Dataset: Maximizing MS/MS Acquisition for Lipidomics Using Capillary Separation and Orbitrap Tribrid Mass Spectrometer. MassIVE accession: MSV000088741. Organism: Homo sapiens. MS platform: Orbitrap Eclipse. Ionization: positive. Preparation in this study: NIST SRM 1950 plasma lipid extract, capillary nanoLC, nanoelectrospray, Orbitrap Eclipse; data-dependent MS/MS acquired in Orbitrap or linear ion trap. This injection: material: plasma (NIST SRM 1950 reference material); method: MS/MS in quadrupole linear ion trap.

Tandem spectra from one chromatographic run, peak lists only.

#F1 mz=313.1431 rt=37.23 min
54.915 (43), 56.975 (38), 71.070 (30), 81.010 (40), 90.963 (66), 92.007 (29), 93.057 (20), 121.056 (44), 139.153 (100), 149.038 (55), 185.087 (35), 203.099 (80), 225.134 (17), 226.013 (45)

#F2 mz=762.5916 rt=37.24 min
86.047 (4), 125.001 (1), 184.070 (100), 185.067 (23), 186.066 (12)

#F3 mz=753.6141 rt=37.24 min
86.030 (4), 124.950 (1), 184.000 (100), 185.093 (29), 186.052 (13), 570.593 (7), 572.472 (1)

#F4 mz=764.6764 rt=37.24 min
80.967 (16), 95.093 (19), 102.055 (16), 184.071 (39), 465.463 (57), 467.395 (53), 491.462 (100), 493.506 (26), 519.533 (17), 547.506 (22), 549.413 (21), 575.558 (34), 577.607 (52), 603.571 (19)

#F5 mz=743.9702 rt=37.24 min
184.042 (27), 355.076 (12), 356.704 (10), 412.877 (30), 427.666 (19), 441.822 (10), 454.800 (45), 483.853 (13), 496.895 (44), 511.812 (64), 525.943 (16), 538.971 (62), 620.903 (100), 702.054 (14)

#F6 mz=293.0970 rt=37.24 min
57.035 (8), 59.022 (5), 95.117 (8), 101.069 (57), 109.024 (5), 123.021 (100), 134.947 (5), 149.111 (16), 193.105 (5), 197.029 (20), 209.085 (9), 233.192 (7), 247.049 (4), 275.104 (5)

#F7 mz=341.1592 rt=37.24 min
57.039 (18), 68.886 (9), 71.032 (13), 73.012 (91), 81.023 (6), 83.041 (9), 85.074 (8), 91.083 (95), 95.097 (10), 99.025 (100), 123.112 (6), 323.239 (6), 324.822 (14), 325.146 (17)

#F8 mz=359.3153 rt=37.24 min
54.973 (10), 56.946 (20), 71.010 (14), 73.045 (8), 81.048 (12), 85.069 (9), 94.999 (12), 98.957 (100), 99.962 (49), 109.066 (6), 177.081 (6), 226.067 (8), 270.068 (25), 341.213 (25)

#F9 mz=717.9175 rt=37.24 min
183.987 (37), 386.781 (64), 428.779 (94), 470.798 (77), 485.785 (37), 495.786 (31), 512.921 (100), 516.917 (31), 523.948 (26), 545.119 (23), 565.971 (29), 580.940 (53), 593.915 (30), 608.049 (45)

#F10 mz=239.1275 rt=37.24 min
44.940 (52), 56.991 (59), 72.980 (39), 80.985 (20), 89.069 (33), 91.062 (70), 95.123 (19), 105.079 (50), 109.099 (25), 119.108 (24), 123.074 (23), 163.098 (19), 193.049 (20), 221.041 (100)

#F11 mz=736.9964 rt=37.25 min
183.976 (39), 384.749 (63), 442.777 (40), 444.796 (51), 468.752 (41), 509.831 (37), 510.857 (97), 525.878 (92), 537.938 (49), 552.896 (79), 619.602 (37), 619.934 (37), 658.873 (100), 659.201 (41)

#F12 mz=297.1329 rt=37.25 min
55.025 (22), 56.957 (39), 68.970 (14), 71.068 (14), 72.971 (17), 81.056 (22), 90.992 (26), 95.054 (14), 225.120 (30), 226.070 (20), 227.019 (100), 228.975 (14), 281.030 (16), 283.133 (17)

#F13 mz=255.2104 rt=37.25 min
54.958 (47), 57.074 (99), 69.006 (95), 83.091 (64), 95.125 (45), 97.110 (77), 114.103 (52), 123.092 (39), 125.134 (37), 142.080 (63), 149.029 (41), 199.080 (100), 213.182 (35), 237.175 (45)

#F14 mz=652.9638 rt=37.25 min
387.020 (18), 403.031 (19), 443.386 (16), 444.950 (20), 485.976 (22), 486.740 (38), 504.543 (21), 513.939 (46), 517.818 (15), 528.831 (29), 531.835 (28), 532.213 (24), 555.883 (100), 587.973 (27)

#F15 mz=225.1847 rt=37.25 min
54.984 (100), 56.985 (2), 69.010 (3), 79.000 (13), 81.055 (36), 95.067 (3), 99.105 (2), 105.045 (21), 109.088 (2), 123.130 (1), 147.004 (3), 165.074 (1), 197.004 (2), 209.045 (2)

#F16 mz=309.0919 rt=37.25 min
56.914 (14), 58.934 (100), 69.018 (3), 71.035 (3), 84.981 (3), 95.075 (5), 117.085 (7), 118.924 (3), 123.050 (15), 135.119 (4), 235.160 (3), 251.198 (3), 267.169 (3), 291.232 (7)

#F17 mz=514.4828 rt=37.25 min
85.054 (4), 88.093 (86), 100.048 (11), 352.902 (5), 356.710 (64), 358.298 (5), 370.811 (8), 371.759 (10), 373.020 (4), 384.668 (100), 398.832 (18), 426.871 (21), 443.702 (6), 458.293 (7)

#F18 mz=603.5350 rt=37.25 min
67.003 (33), 68.955 (35), 81.027 (77), 95.076 (100), 97.125 (34), 109.105 (55), 111.116 (24), 121.030 (38), 123.047 (48), 135.163 (29), 247.263 (26), 428.485 (46), 455.692 (28), 539.723 (23)

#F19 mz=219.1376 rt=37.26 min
54.948 (10), 55.985 (5), 58.990 (5), 84.054 (6), 89.000 (5), 100.072 (100), 101.047 (7), 110.974 (17), 112.031 (16), 129.018 (5), 130.080 (5), 154.981 (9), 156.057 (31), 174.140 (16)

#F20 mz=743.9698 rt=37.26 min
184.124 (100), 412.655 (16), 413.761 (27), 427.803 (15), 455.822 (23), 469.707 (17), 470.740 (26), 497.976 (49), 512.888 (63), 527.016 (20), 539.907 (67), 621.289 (18), 621.934 (80), 622.495 (15)

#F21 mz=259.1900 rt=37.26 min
57.049 (37), 95.086 (38), 99.096 (31), 110.977 (65), 123.064 (100), 129.049 (43), 135.139 (39), 149.088 (39), 175.096 (50), 189.145 (35), 199.070 (32), 213.141 (36), 217.144 (49), 241.152 (50)

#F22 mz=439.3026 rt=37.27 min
56.961 (10), 71.084 (6), 85.017 (3), 102.052 (11), 109.135 (3), 121.008 (4), 225.136 (4), 241.136 (3), 327.068 (87), 353.154 (3), 379.254 (16), 382.722 (5), 383.186 (100), 421.399 (6)

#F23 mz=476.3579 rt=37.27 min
73.003 (16), 149.075 (59), 167.060 (57), 221.138 (81), 225.026 (91), 226.966 (16), 239.065 (100), 281.042 (17), 295.119 (79), 299.005 (97), 313.092 (21), 355.124 (12), 369.164 (83), 381.322 (31)

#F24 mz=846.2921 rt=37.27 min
86.055 (30), 149.070 (26), 167.093 (27), 184.035 (100), 221.014 (25), 222.991 (36), 225.153 (52), 225.924 (22), 227.023 (30), 239.091 (86), 295.932 (22), 298.983 (40), 368.979 (23), 571.574 (25)

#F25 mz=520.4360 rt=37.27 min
81.010 (4), 83.103 (4), 86.010 (3), 102.138 (32), 104.078 (69), 159.060 (7), 160.869 (4), 184.072 (100), 264.299 (8), 300.144 (7), 382.171 (3), 383.378 (9), 443.099 (4), 502.360 (23)

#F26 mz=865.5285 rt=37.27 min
86.007 (5), 146.897 (26), 184.107 (22), 190.958 (5), 289.087 (11), 318.720 (5), 575.396 (20), 597.109 (8), 597.550 (71), 682.789 (8), 721.486 (90), 722.031 (5), 780.162 (9), 780.615 (100)

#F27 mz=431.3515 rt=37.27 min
57.069 (17), 71.034 (16), 73.094 (33), 90.970 (20), 148.860 (16), 151.029 (17), 164.971 (29), 167.120 (100), 178.975 (20), 193.239 (16), 344.892 (22), 359.184 (31), 361.082 (74), 413.360 (30)

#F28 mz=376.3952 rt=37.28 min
57.053 (70), 80.996 (58), 87.943 (40), 95.058 (47), 97.135 (34), 98.949 (44), 132.970 (42), 135.068 (49), 147.119 (42), 161.024 (100), 162.983 (35), 266.203 (34), 341.377 (74), 358.750 (35)

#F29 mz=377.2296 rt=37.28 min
74.099 (11), 102.094 (100), 105.094 (32), 128.935 (11), 134.976 (10), 179.177 (16), 184.179 (11), 184.974 (10), 239.138 (11), 278.248 (10), 284.217 (10), 318.031 (12), 336.117 (65), 336.711 (16)

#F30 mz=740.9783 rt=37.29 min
184.060 (100), 184.882 (18), 185.206 (24), 409.696 (20), 439.372 (20), 451.901 (17), 466.213 (16), 467.354 (19), 508.592 (24), 508.993 (20), 535.855 (16), 567.584 (14), 617.986 (38), 698.935 (13)

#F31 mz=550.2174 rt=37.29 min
220.987 (5), 222.107 (5), 224.192 (5), 225.037 (5), 240.179 (5), 241.120 (6), 356.651 (18), 357.021 (7), 383.700 (5), 384.718 (100), 426.806 (57), 468.866 (35), 510.870 (8), 511.254 (5)

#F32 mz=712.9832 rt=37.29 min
353.864 (52), 381.845 (59), 411.432 (59), 423.791 (97), 439.098 (44), 439.473 (34), 465.998 (53), 495.497 (20), 507.966 (100), 511.475 (21), 511.921 (31), 562.122 (23), 575.980 (65), 588.996 (21)

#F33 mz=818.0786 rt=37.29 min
97.068 (11), 104.112 (12), 184.056 (100), 185.032 (37), 186.101 (13), 510.944 (13), 519.403 (32), 520.484 (41), 552.966 (20), 574.475 (11), 584.622 (13), 600.460 (21), 652.793 (11), 758.185 (12)

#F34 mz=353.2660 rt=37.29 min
54.968 (13), 57.032 (21), 82.989 (10), 94.944 (10), 96.995 (21), 99.016 (43), 100.050 (11), 121.122 (12), 123.070 (11), 233.094 (11), 293.225 (9), 297.167 (9), 335.186 (20), 353.270 (100)

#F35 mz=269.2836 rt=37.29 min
54.917 (29), 56.891 (11), 69.091 (7), 70.944 (3), 81.045 (7), 83.094 (6), 95.077 (6), 97.074 (6), 99.051 (100), 109.103 (4), 111.123 (3), 123.105 (3), 125.099 (3), 213.066 (3)

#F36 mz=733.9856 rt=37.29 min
183.922 (100), 398.783 (10), 426.802 (15), 469.054 (23), 511.083 (11), 514.849 (13), 521.740 (11), 522.802 (14), 542.891 (17), 549.855 (11), 564.904 (16), 588.006 (11), 591.742 (17), 616.897 (21)

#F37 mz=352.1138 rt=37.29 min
54.906 (5), 70.958 (7), 74.103 (7), 80.978 (9), 99.060 (100), 101.030 (13), 114.884 (6), 120.959 (4), 122.960 (6), 148.875 (8), 292.026 (6), 309.780 (4), 334.252 (5), 335.057 (5)

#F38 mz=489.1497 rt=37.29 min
105.060 (100), 119.024 (12), 123.049 (60), 327.248 (12), 328.268 (17), 369.038 (8), 377.045 (32), 393.062 (9), 400.907 (14), 401.261 (9), 404.650 (11), 411.243 (33), 418.849 (17), 471.369 (10)

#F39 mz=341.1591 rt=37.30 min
57.011 (64), 68.973 (18), 71.026 (32), 73.024 (82), 73.962 (43), 83.024 (24), 85.001 (33), 91.095 (100), 91.961 (41), 97.061 (18), 99.102 (44), 99.969 (26), 324.076 (18), 325.958 (54)

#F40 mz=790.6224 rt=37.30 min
81.069 (8), 86.071 (6), 95.022 (7), 184.094 (100), 185.058 (21), 186.060 (13), 491.456 (21), 493.468 (31), 517.419 (7), 519.475 (16), 547.450 (8), 573.470 (8), 575.459 (4), 601.555 (7)

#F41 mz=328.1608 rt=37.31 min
56.959 (12), 71.022 (4), 72.958 (11), 90.985 (5), 98.944 (14), 149.036 (3), 153.009 (4), 221.064 (66), 222.853 (3), 225.013 (32), 234.006 (5), 239.099 (100), 282.236 (5), 285.939 (4)

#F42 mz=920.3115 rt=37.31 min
167.107 (25), 221.080 (45), 224.972 (49), 239.027 (100), 295.019 (21), 295.331 (33), 299.116 (61), 355.024 (21), 369.102 (33), 597.585 (16), 652.759 (29), 721.570 (13), 776.513 (28), 835.687 (31)

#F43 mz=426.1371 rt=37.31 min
101.072 (11), 183.936 (2), 229.038 (100), 230.790 (4), 246.810 (10), 247.168 (5), 271.080 (41), 288.947 (10), 348.907 (13), 349.223 (7), 355.824 (47), 383.888 (5), 409.336 (3), 426.143 (7)

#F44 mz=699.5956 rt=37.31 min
71.075 (25), 72.988 (34), 104.913 (67), 166.959 (27), 221.205 (42), 225.047 (100), 226.095 (25), 239.134 (89), 240.095 (33), 296.126 (37), 299.152 (57), 299.869 (30), 300.331 (25), 314.160 (30)

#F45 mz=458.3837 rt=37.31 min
71.081 (11), 73.992 (18), 88.096 (15), 102.108 (15), 127.046 (100), 139.078 (11), 153.192 (30), 180.961 (32), 185.118 (19), 198.985 (24), 203.146 (46), 308.292 (98), 315.140 (11), 405.239 (10)

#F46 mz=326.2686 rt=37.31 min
56.902 (22), 59.040 (97), 62.005 (12), 70.907 (20), 85.035 (17), 87.991 (46), 97.089 (7), 99.065 (8), 117.133 (15), 142.021 (15), 183.066 (19), 242.083 (100), 266.210 (8), 284.057 (8)

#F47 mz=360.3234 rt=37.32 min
56.967 (45), 85.085 (33), 94.882 (34), 100.101 (55), 123.069 (49), 129.091 (100), 163.190 (45), 163.984 (37), 185.062 (98), 255.244 (32), 301.279 (69), 305.180 (45), 333.374 (41), 343.360 (82)

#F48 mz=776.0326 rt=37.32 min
384.729 (43), 400.747 (24), 426.745 (55), 441.724 (28), 468.908 (53), 483.863 (31), 510.975 (100), 514.853 (61), 526.922 (27), 542.937 (72), 579.016 (63), 591.946 (28), 605.985 (34), 716.082 (70)

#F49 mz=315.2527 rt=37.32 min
56.999 (35), 69.052 (13), 91.037 (39), 92.069 (29), 93.068 (17), 111.045 (12), 121.120 (50), 139.133 (100), 149.092 (35), 149.985 (16), 159.061 (14), 185.060 (38), 203.061 (86), 226.085 (35)

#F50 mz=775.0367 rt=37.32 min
314.390 (70), 383.723 (70), 425.831 (67), 440.726 (29), 467.813 (63), 482.754 (26), 509.990 (100), 513.832 (45), 541.895 (62), 552.005 (21), 577.900 (59), 591.025 (38), 605.013 (44), 715.021 (76)

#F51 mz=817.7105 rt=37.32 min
95.129 (15), 109.133 (8), 184.050 (93), 185.092 (18), 186.034 (5), 263.203 (5), 519.475 (58), 520.497 (100), 546.283 (6), 574.354 (4), 599.550 (15), 600.178 (4), 600.602 (63), 758.450 (10)

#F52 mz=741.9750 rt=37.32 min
184.133 (13), 382.790 (24), 410.711 (25), 425.968 (10), 452.780 (36), 467.723 (20), 468.185 (8), 494.841 (54), 509.846 (65), 524.041 (14), 536.944 (100), 576.809 (11), 618.684 (58), 619.091 (48)

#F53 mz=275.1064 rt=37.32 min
56.933 (18), 81.070 (19), 95.109 (11), 104.995 (100), 109.131 (12), 123.062 (25), 135.165 (10), 149.059 (15), 165.064 (18), 175.059 (20), 196.828 (22), 197.197 (35), 201.153 (18), 257.209 (28)

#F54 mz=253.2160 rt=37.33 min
56.976 (65), 68.980 (25), 81.103 (28), 85.000 (26), 95.081 (48), 97.031 (30), 98.964 (83), 108.997 (34), 123.053 (34), 141.014 (71), 197.044 (100), 211.035 (33), 228.965 (40), 235.126 (25)

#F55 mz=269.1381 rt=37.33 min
55.900 (5), 57.002 (33), 69.012 (5), 85.002 (7), 85.929 (5), 88.025 (5), 92.930 (7), 95.117 (5), 97.111 (8), 99.087 (100), 100.019 (72), 122.037 (5), 158.003 (11), 228.209 (9)

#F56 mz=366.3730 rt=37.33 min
56.919 (100), 58.894 (66), 68.947 (23), 71.080 (32), 81.030 (35), 83.070 (24), 95.041 (31), 97.027 (26), 101.084 (72), 108.973 (26), 149.145 (26), 157.071 (44), 331.379 (23), 349.305 (40)

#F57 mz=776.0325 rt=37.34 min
400.786 (25), 426.830 (37), 427.870 (37), 442.871 (30), 468.767 (47), 469.895 (62), 484.804 (33), 511.873 (100), 515.848 (47), 527.824 (23), 543.880 (65), 592.938 (26), 607.053 (49), 717.023 (76)

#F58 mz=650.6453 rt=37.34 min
184.072 (15), 282.188 (27), 382.924 (18), 424.700 (18), 425.077 (19), 466.767 (34), 481.833 (15), 508.670 (16), 509.025 (21), 523.927 (16), 550.973 (77), 583.011 (14), 632.742 (48), 650.653 (100)

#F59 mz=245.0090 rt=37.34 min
55.055 (81), 55.960 (26), 83.067 (44), 83.997 (50), 95.036 (37), 99.084 (97), 109.062 (31), 119.001 (37), 144.898 (32), 147.039 (24), 161.026 (55), 163.028 (100), 189.148 (40), 217.013 (35)

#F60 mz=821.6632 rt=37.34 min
86.060 (13), 107.008 (6), 184.098 (100), 185.077 (10), 519.457 (19), 541.428 (33), 541.851 (7), 599.543 (9), 621.144 (8), 621.508 (19), 622.192 (8), 638.635 (33), 762.200 (6), 762.681 (29)
